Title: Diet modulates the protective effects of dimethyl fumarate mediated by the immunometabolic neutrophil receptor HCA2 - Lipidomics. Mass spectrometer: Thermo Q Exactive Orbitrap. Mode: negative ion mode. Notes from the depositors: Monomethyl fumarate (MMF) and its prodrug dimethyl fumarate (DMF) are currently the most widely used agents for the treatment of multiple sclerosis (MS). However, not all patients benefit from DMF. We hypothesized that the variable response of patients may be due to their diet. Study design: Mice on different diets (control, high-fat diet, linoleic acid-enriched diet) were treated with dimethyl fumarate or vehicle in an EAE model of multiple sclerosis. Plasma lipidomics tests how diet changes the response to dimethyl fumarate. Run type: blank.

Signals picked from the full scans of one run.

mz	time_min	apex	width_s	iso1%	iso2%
1326.734	20.78	1.5e4	13	-	-
1017.805	20.78	1.5e4	26	-	-
767.870	20.78	1.5e4	62	-	-
937.076	20.78	1.2e4	32	-	-
1467.977	20.78	1.2e4	11	-	-
865.842	20.78	1.1e4	12	-	-
801.100	20.78	1.1e4	13	-	-
815.702	20.78	1.1e4	10	-	-
1425.981	20.78	9.7e3	16	-	-
822.504	20.81	1.8e4	261	-	-
672.863	20.81	1.5e4	37	-	-
407.189	20.81	1.4e4	13	-	-
890.856	20.83	1.9e4	39	-	-
584.535	20.83	1.1e4	19	-	-
1272.762	20.85	1.7e4	40	-	-
756.506	20.85	1.5e4	18	-	-
1246.765	20.85	1.2e4	16	-	-
666.369	20.88	2.0e4	22	-	-
1279.088	20.88	1.6e4	21	-	-
1812.680	20.88	1.5e4	24	-	-
499.437	20.88	1.4e4	103	-	-
713.449	20.88	1.3e4	29	-	-
647.514	20.88	1.2e4	10	-	-
822.866	20.88	1.2e4	11	-	-
1065.817	20.88	1.2e4	21	-	-
690.613	20.88	1.1e4	12	-	-
733.112	20.88	1.0e4	12	-	-
481.464	20.91	1.8e4	136	-	-
651.488	20.91	1.1e4	9	-	-
661.878	20.91	1.0e4	13	-	-
648.367	20.93	2.2e4	47	-	-
751.467	20.93	2.1e4	12	-	-
756.543	20.93	2.0e4	14	-	-
658.395	20.93	1.7e4	21	-	-
677.401	20.93	1.6e4	24	-	-
1052.832	20.93	1.5e4	114	-	-
1390.213	20.93	1.4e4	14	-	-
1392.002	20.93	9.8e3	17	-	-
611.865	20.93	9.8e3	15	-	-
869.088	20.96	1.4e4	70	-	-
453.433	20.96	1.4e4	107	-	-
1150.803	20.96	1.4e4	24	-	-
633.621	20.96	1.4e4	33	-	-
689.609	20.98	2.0e4	42	-	-
1060.771	20.98	1.1e4	24	-	-
1126.760	21.00	1.6e4	20	-	-
679.664	21.00	1.4e4	21	-	-
851.844	21.02	1.7e4	34	-	-
745.624	21.02	1.1e4	11	-	-
703.625	21.05	2.1e4	63	49	-
808.780	21.05	1.5e4	8	-	-
809.784	21.05	1.3e4	13	-	-
353.133	21.05	1.0e4	28	-	-
439.417	21.07	1.4e4	71	-	-
669.626	21.07	1.3e4	18	-	-
1784.646	21.07	1.2e4	14	-	-
699.881	21.07	1.1e4	24	-	-
626.802	21.09	1.1e4	18	-	-
665.125	21.09	9.9e3	10	-	-
689.685	21.11	1.4e4	52	-	-
1110.789	21.11	1.1e4	21	-	-
909.054	21.11	1.0e4	17	-	-
583.532	21.14	2.4e4	99	-	-
340.204	21.14	2.1e4	173	-	-
552.872	21.14	1.7e4	150	-	-
1272.762	21.14	1.5e4	17	-	-
707.695	21.14	1.2e4	27	-	-
695.657	21.14	1.1e4	18	-	-
679.493	21.16	1.3e4	27	-	-
379.157	21.19	2.6e4	298	-	-
731.657	21.19	2.2e4	50	-	-
611.563	21.19	1.9e4	116	-	-
430.155	21.19	1.6e4	106	-	-
407.189	21.19	1.2e4	44	-	-
865.843	21.19	1.2e4	24	-	-
297.153	21.21	2.8e4	381	-	-
496.951	21.21	1.2e4	27	-	-
841.065	21.21	1.0e4	17	-	-
502.851	21.23	2.2e4	203	-	-
309.175	21.23	2.1e4	201	-	-
717.641	21.23	2.0e4	47	58	-
661.653	21.23	1.6e4	44	-	-
1840.711	21.23	9.7e3	8	-	-
467.448	21.26	1.8e4	139	-	-
694.790	21.26	1.5e4	73	-	-
604.921	21.26	1.2e4	34	-	-
1149.794	21.26	1.1e4	14	-	-
773.655	21.26	1.0e4	7	-	-
651.660	21.26	9.9e3	13	-	-
759.062	21.28	2.4e4	209	-	-
609.877	21.28	1.2e4	85	-	-
829.844	21.28	1.0e4	18	-	-
822.867	21.28	9.8e3	20	-	-
740.726	21.30	1.7e4	51	-	-
697.658	21.30	1.1e4	32	-	-
944.820	21.30	1.1e4	17	-	-
1085.793	21.30	1.1e4	18	-	-
836.888	21.30	9.6e3	15	-	-
712.694	21.33	1.6e4	49	-	-
1065.820	21.33	1.3e4	22	-	-
1120.817	21.33	1.2e4	14	-	-
583.121	21.33	1.1e4	16	-	-
401.927	21.33	9.6e3	11	-	-
760.643	21.35	1.9e4	42	-	-
889.719	21.35	1.5e4	7	-	-
851.824	21.38	1.6e4	31	-	-
721.809	21.38	1.3e4	7	-	-
1071.776	21.40	1.7e4	64	-	-
835.857	21.40	1.2e4	33	-	-
966.821	21.42	1.2e4	27	-	-
760.865	21.42	1.2e4	19	-	-
661.878	21.42	1.2e4	21	-	-
952.940	21.42	1.2e4	11	-	-
294.180	21.44	1.3e4	75	-	-
717.716	21.44	1.2e4	23	-	-
584.855	21.44	1.1e4	38	-	-
1223.029	21.44	1.1e4	8	-	-
1326.121	21.47	1.6e4	35	-	-
648.367	21.47	1.5e4	14	-	-
770.852	21.47	1.5e4	70	-	-
639.595	21.47	1.5e4	91	-	-
904.877	21.47	1.3e4	45	-	-
699.881	21.47	1.1e4	20	-	-
604.874	21.47	1.1e4	22	-	-
844.587	21.49	1.8e4	17	-	-
1335.152	21.49	1.7e4	11	-	-
1298.089	21.49	1.7e4	68	-	-
1192.992	21.49	1.4e4	8	-	-
1270.056	21.49	1.3e4	18	-	-
694.402	21.49	1.3e4	17	-	-
1242.026	21.49	1.2e4	7	-	-
980.758	21.49	1.2e4	38	-	-
774.545	21.49	1.2e4	8	-	-
1279.088	21.49	1.1e4	18	-	-
752.462	21.51	2.1e4	36	-	-
1363.182	21.51	1.9e4	19	-	-
1307.119	21.51	1.6e4	39	-	-
707.525	21.51	1.5e4	22	67	-
1138.784	21.51	1.2e4	19	-	-
1417.240	21.51	1.2e4	11	-	-
579.144	21.51	1.1e4	22	-	-
417.212	21.53	1.3e4	60	-	-
933.829	21.53	1.2e4	14	-	-
1150.801	21.53	1.1e4	17	-	-
393.173	21.58	2.5e4	318	-	-
692.704	21.61	2.7e4	67	-	-
787.672	21.61	2.6e4	53	59	-
745.673	21.61	1.7e4	58	-	-
1467.980	21.61	1.3e4	16	-	-
1071.948	21.61	1.2e4	12	-	-
804.829	21.63	1.5e4	72	-	-
787.719	21.63	1.5e4	50	-	-
871.766	21.65	1.1e4	14	-	-
747.763	21.67	2.7e4	99	56	-
739.723	21.67	2.6e4	62	-	-
691.075	21.67	2.0e4	174	-	-
555.099	21.67	2.0e4	186	-	-
582.858	21.67	1.6e4	121	-	-
840.875	21.67	1.5e4	21	-	-
1070.797	21.67	1.3e4	39	-	-
583.121	21.67	1.1e4	15	-	-
626.802	21.67	1.1e4	29	-	-
667.626	21.67	9.9e3	28	-	-
776.798	21.69	2.2e4	122	-	-
759.688	21.69	1.6e4	67	-	-
1113.018	21.69	1.3e4	9	-	-
836.889	21.69	1.1e4	9	-	-
1153.778	21.69	1.0e4	11	-	-
585.833	21.69	1.0e4	14	-	-
1005.063	21.69	9.8e3	18	-	-
265.148	21.72	2.5e4	378	-	-
720.736	21.72	2.0e4	80	-	-
498.143	21.72	1.8e4	216	-	-
1103.892	21.72	1.4e4	6	-	-
628.893	21.72	1.4e4	49	-	-
255.234	21.72	1.3e4	107	-	-
1109.030	21.72	1.1e4	36	-	-
527.873	21.74	2.7e4	288	-	-
487.111	21.74	1.4e4	94	-	-
801.818	21.74	1.3e4	18	-	-
733.835	21.74	1.2e4	42	-	-
971.835	21.74	1.2e4	13	-	-
733.112	21.74	9.8e3	19	-	-
597.137	21.77	1.5e4	56	-	-
890.859	21.77	1.5e4	18	-	-
816.706	21.77	1.3e4	47	-	-
904.880	21.77	1.2e4	7	-	-
1139.767	21.77	9.6e3	13	-	-
414.339	21.79	1.4e4	22	-	-
944.823	21.79	1.4e4	21	-	-
963.974	21.79	1.3e4	21	-	-
696.787	21.79	1.3e4	33	-	-
337.207	21.79	1.1e4	10	-	-
852.854	21.79	1.1e4	20	-	-
579.144	21.79	1.1e4	12	-	-
775.794	21.82	2.5e4	96	-	-
650.846	21.82	2.2e4	159	-	-
353.201	21.82	2.0e4	255	-	-
881.829	21.82	1.8e4	195	-	-
751.552	21.82	1.2e4	18	-	-
912.773	21.82	1.1e4	11	-	-
653.821	21.82	1.1e4	12	-	-
943.983	21.82	1.1e4	13	-	-
1336.762	21.82	1.0e4	18	-	-
1340.751	21.82	9.7e3	10	-	-
1031.016	21.84	1.9e4	128	-	-
952.940	21.84	1.5e4	17	-	-
353.133	21.84	1.2e4	27	-	-
980.972	21.84	1.2e4	23	-	-
830.766	21.84	1.1e4	7	-	-
1164.762	21.84	1.1e4	14	-	-
795.785	21.86	2.7e4	79	-	-
803.825	21.86	2.4e4	96	-	-
843.734	21.86	1.7e4	71	-	-
832.859	21.86	1.5e4	59	-	-
844.784	21.86	1.3e4	6	-	-
1868.736	21.86	9.7e3	14	-	-
762.781	21.88	2.5e4	120	-	-
815.703	21.88	2.2e4	58	-	-
306.920	21.88	2.2e4	182	-	-
851.846	21.88	2.0e4	62	-	-
856.807	21.88	1.8e4	91	-	-
767.754	21.91	2.5e4	61	58	-
895.038	21.91	2.4e4	218	-	-
623.087	21.91	2.1e4	155	-	-
799.556	21.91	1.9e4	60	-	-
936.946	21.91	1.2e4	13	-	-
789.528	21.93	2.6e4	37	-	-
519.151	21.93	2.4e4	484	-	-
918.893	21.93	1.7e4	151	-	-
677.865	21.93	1.4e4	79	-	-
628.799	21.93	1.1e4	8	-	-
796.788	21.95	1.6e4	86	-	-
652.844	21.95	1.5e4	82	-	-
647.131	21.95	1.5e4	124	-	-
444.893	21.95	1.4e4	82	-	-
1123.777	21.95	1.1e4	10	-	-
672.908	21.95	1.1e4	15	-	-
823.815	21.98	1.7e4	73	-	-
1126.760	21.98	1.6e4	56	-	-
724.431	22.00	1.6e4	9	-	-
873.905	22.00	1.3e4	37	-	-
987.072	22.02	1.5e4	103	-	-
790.523	22.04	2.2e4	48	-	-
890.622	22.04	2.1e4	7	-	-
2065.936	22.04	1.9e4	61	-	-
1127.904	22.04	1.7e4	16	-	-
1017.805	22.04	1.6e4	95	-	-
706.428	22.06	2.3e4	20	-	-
745.852	22.06	1.5e4	82	-	-
407.189	22.06	1.4e4	12	-	-
994.774	22.06	1.3e4	7	-	-
1307.120	22.09	2.2e4	42	-	-
705.433	22.09	2.2e4	11	-	-
1155.934	22.09	2.2e4	12	-	-
830.609	22.09	2.1e4	16	-	-
734.460	22.09	2.1e4	7	-	-
1548.374	22.09	2.0e4	13	-	-
1270.057	22.09	2.0e4	34	-	-
397.228	22.09	1.7e4	181	-	-
840.600	22.09	1.7e4	9	-	-
762.492	22.09	1.7e4	16	-	-
752.462	22.09	1.6e4	11	-	-
1242.024	22.09	1.4e4	23	-	-
667.373	22.09	1.4e4	11	-	-
825.825	22.09	1.3e4	11	84	-
529.149	22.09	1.3e4	41	-	-
453.433	22.09	1.2e4	8	-	-
845.873	22.13	2.0e4	99	72	-
840.875	22.13	1.5e4	23	-	-
767.871	22.13	1.2e4	12	-	-
923.906	22.15	1.7e4	91	-	-
511.886	22.15	1.6e4	203	-	-
677.865	22.15	1.5e4	31	-	-
1106.804	22.15	1.4e4	11	-	-
1110.791	22.15	1.0e4	11	-	-
789.809	22.18	2.6e4	116	-	-
859.889	22.18	1.9e4	58	-	-
312.173	22.18	1.8e4	235	-	-
1149.793	22.18	1.6e4	48	-	-
753.855	22.18	1.4e4	11	-	-
672.908	22.18	1.3e4	12	-	-
936.946	22.18	1.2e4	12	-	-
951.937	22.20	2.1e4	82	-	-
1052.830	22.20	1.3e4	5	-	-
943.982	22.20	1.3e4	8	-	-
597.136	22.20	1.3e4	18	-	-
481.464	22.20	1.2e4	8	-	-
583.121	22.20	1.1e4	11	-	-
817.842	22.22	2.2e4	127	-	-
894.847	22.22	1.8e4	35	-	-
1112.743	22.22	1.7e4	117	-	-
833.866	22.22	1.5e4	20	-	-
829.844	22.22	1.4e4	45	-	-
1184.074	22.22	1.4e4	29	-	-
467.449	22.22	1.3e4	15	-	-
828.852	22.24	1.5e4	15	-	-
646.942	22.24	1.4e4	151	-	-
609.877	22.24	1.1e4	11	-	-
790.813	22.27	2.0e4	81	-	-
932.911	22.27	1.1e4	26	-	-
1521.339	22.29	2.7e4	93	-	-
1391.213	22.29	2.7e4	32	-	-
638.338	22.29	2.6e4	51	-	-
1221.021	22.29	2.1e4	22	-	-
555.500	22.29	1.7e4	56	-	-
1164.962	22.29	1.7e4	12	-	-
1036.031	22.29	1.7e4	15	-	-
597.859	22.29	1.7e4	85	-	-
907.911	22.29	1.6e4	66	-	-
1350.778	22.29	1.6e4	22	-	-
1559.402	22.29	1.4e4	8	-	-
1057.788	22.29	1.4e4	16	-	-
1182.730	22.29	1.3e4	12	-	-
874.618	22.31	2.7e4	51	-	-
722.433	22.31	2.4e4	34	-	-
1335.151	22.31	2.3e4	24	-	-
770.095	22.31	2.0e4	171	-	-
1183.966	22.31	2.0e4	32	-	-
750.464	22.31	1.7e4	15	-	-
1279.088	22.31	1.7e4	40	-	-
255.234	22.31	1.6e4	12	-	-
1128.897	22.31	1.4e4	11	-	-
715.462	22.31	1.3e4	8	-	-
831.857	22.34	2.0e4	99	-	-
789.528	22.34	1.8e4	20	-	-
879.880	22.34	1.6e4	30	-	-
571.851	22.34	1.5e4	7	-	-
1603.434	22.34	1.3e4	9	109	-
860.889	22.34	1.0e4	11	-	-
685.867	22.36	1.5e4	20	-	-
963.973	22.36	1.3e4	19	-	-
979.968	22.38	1.7e4	110	-	-
937.075	22.40	1.2e4	9	-	-
904.877	22.40	1.2e4	22	-	-
1150.803	22.43	1.8e4	81	-	-
1071.774	22.43	1.6e4	28	-	-
487.111	22.43	1.3e4	13	-	-
762.855	22.43	1.3e4	13	-	-
994.773	22.45	1.3e4	9	-	-
869.088	22.45	1.3e4	19	-	-
897.838	22.45	1.2e4	12	-	-
916.955	22.45	1.1e4	11	-	-
887.920	22.47	2.0e4	87	-	-
876.835	22.47	1.5e4	11	-	-
1069.805	22.47	1.3e4	5	-	-
768.901	22.49	1.9e4	217	-	-
715.462	22.49	1.8e4	15	-	-
1614.463	22.49	1.7e4	11	-	-
604.874	22.49	1.3e4	19	-	-
430.155	22.49	1.3e4	9	-	-
697.890	22.52	1.9e4	43	-	-
770.852	22.52	1.7e4	35	-	-
1071.947	22.52	1.6e4	28	-	-
833.865	22.54	1.9e4	12	-	-
1055.792	22.54	1.7e4	105	-	-
944.821	22.54	1.7e4	27	-	-
962.834	22.54	1.4e4	11	-	-
902.650	22.56	2.2e4	31	-	-
582.858	22.56	1.8e4	15	-	-
1335.149	22.56	1.7e4	37	-	-
628.893	22.56	1.6e4	43	-	-
667.373	22.56	1.6e4	15	-	-
699.881	22.56	1.6e4	40	-	-
1867.951	22.56	1.5e4	16	-	-
745.853	22.56	1.4e4	18	-	-
740.896	22.56	1.3e4	9	-	-
1529.366	22.58	2.3e4	50	-	-
1531.371	22.58	2.0e4	13	-	-
1577.400	22.58	1.9e4	33	-	-
665.846	22.58	1.2e4	7	-	-
706.429	22.60	2.8e4	23	-	-
1575.400	22.60	2.2e4	63	-	-
1192.992	22.60	2.1e4	19	-	-
863.593	22.60	2.0e4	11	-	-
750.464	22.60	2.0e4	15	-	-
1164.959	22.60	1.9e4	13	-	-
1475.308	22.60	1.9e4	51	-	-
813.841	22.60	1.8e4	140	-	-
994.772	22.60	1.8e4	9	-	-
1123.778	22.60	1.8e4	17	-	-
929.684	22.60	1.7e4	17	-	-
687.431	22.60	1.7e4	48	-	-
918.653	22.60	1.7e4	15	-	-
1494.307	22.60	1.6e4	32	-	-
724.430	22.60	1.6e4	5	-	-
1603.431	22.60	1.6e4	12	-	-
1137.930	22.60	1.4e4	16	-	-
255.234	22.60	1.4e4	19	-	-
668.367	22.62	2.5e4	54	-	-
1586.429	22.62	2.4e4	99	-	-
1503.339	22.62	2.1e4	51	-	-
1522.342	22.62	1.8e4	13	-	-
1127.902	22.62	1.7e4	9	-	-
1106.804	22.62	1.6e4	19	-	-
1549.370	22.65	2.5e4	64	-	-
699.481	22.65	2.5e4	203	-	-
1410.214	22.65	2.4e4	55	-	-
685.867	22.65	1.9e4	8	-	-
892.619	22.65	1.9e4	15	-	-
